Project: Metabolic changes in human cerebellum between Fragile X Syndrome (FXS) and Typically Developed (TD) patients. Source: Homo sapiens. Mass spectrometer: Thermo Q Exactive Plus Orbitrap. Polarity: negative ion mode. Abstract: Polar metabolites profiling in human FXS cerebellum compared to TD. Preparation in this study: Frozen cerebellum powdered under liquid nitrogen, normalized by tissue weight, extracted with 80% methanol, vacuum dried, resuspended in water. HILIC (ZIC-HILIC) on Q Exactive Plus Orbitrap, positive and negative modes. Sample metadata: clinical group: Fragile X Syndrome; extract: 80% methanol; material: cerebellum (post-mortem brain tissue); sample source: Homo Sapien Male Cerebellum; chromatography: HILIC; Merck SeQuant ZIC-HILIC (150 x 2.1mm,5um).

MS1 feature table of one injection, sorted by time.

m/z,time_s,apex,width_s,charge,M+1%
200.093,77,6.3e4,4,-,-
184.062,77,6.3e4,6,-,-
164.082,77,6.2e4,4,-,-
160.051,77,6.2e4,6,-,-
96.055,77,6.2e4,6,-,-
100.039,77,6.1e4,6,-,-
202.073,77,6.0e4,4,-,-
225.089,77,5.8e4,6,-,-
164.046,77,5.6e4,4,-,-
166.061,77,5.3e4,4,-,-
191.057,77,4.9e4,4,-,-
228.089,77,4.7e4,6,-,-
135.067,77,4.0e4,4,-,-
127.050,77,3.9e4,4,-,-
203.093,77,3.6e4,13,-,-
243.100,77,3.5e4,7,-,-
239.105,77,3.0e4,7,-,-
242.104,77,2.6e4,7,-,-
153.030,77,2.5e4,9,-,-
230.104,77,2.5e4,9,-,-
252.100,77,2.5e4,7,-,-
224.094,77,2.4e4,3,-,-
112.050,77,2.4e4,13,-,-
229.084,77,2.3e4,7,-,-
138.019,77,2.3e4,64,-,-
199.061,77,2.3e4,6,-,-
100.003,77,2.2e4,16,-,-
226.073,77,2.1e4,6,-,-
199.097,79,2.4e4,37,-,-
91.021,80,1.7e5,10,-,-
138.909,80,3.3e4,86,-,-
204.913,80,2.1e4,25,-,-
112.984,83,1.3e5,29,-,-
200.094,83,4.2e4,9,-,-
139.050,83,3.3e4,7,-,-
127.050,83,3.0e4,12,-,-
225.186,83,2.5e4,4,-,-
133.065,83,2.4e4,35,-,-
227.105,83,2.1e4,4,-,-
135.055,84,4.4e4,10,-,-
